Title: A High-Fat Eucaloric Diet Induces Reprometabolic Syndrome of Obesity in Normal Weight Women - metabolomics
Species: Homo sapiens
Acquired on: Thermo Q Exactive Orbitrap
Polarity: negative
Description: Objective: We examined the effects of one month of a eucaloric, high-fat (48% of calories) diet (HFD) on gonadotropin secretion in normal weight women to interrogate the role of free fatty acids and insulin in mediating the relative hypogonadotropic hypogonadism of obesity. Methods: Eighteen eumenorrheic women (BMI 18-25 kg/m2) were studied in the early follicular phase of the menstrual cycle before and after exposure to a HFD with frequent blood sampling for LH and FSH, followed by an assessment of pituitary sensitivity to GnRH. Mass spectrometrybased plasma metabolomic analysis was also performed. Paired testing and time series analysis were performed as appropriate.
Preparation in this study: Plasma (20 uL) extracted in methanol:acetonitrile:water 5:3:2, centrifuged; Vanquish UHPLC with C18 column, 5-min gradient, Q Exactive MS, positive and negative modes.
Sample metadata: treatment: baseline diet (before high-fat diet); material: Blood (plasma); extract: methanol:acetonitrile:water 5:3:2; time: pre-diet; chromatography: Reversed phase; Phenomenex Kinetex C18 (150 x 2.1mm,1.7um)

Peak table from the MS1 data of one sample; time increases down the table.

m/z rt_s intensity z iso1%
124.998 285 1.2e4 - -
118.926 287 1.7e5 - -
116.961 287 1.9e4 - -
115.002 287 1.8e4 - -
172.949 287 1.5e4 - -
172.965 287 1.4e4 - -
262.853 287 1.2e4 - -
116.923 290 4.1e4 - -
141.988 290 1.3e4 - -
131.035 291 1.9e4 - -
360.879 291 1.2e4 - -
116.961 292 2.5e4 - -
97.028 292 1.4e4 - -
233.978 292 1.2e4 - -
207.105 293 1.2e4 - -
135.044 294 1.2e4 - -
262.853 295 1.2e4 - -
115.002 296 1.2e4 - -
118.926 299 1.5e5 - -
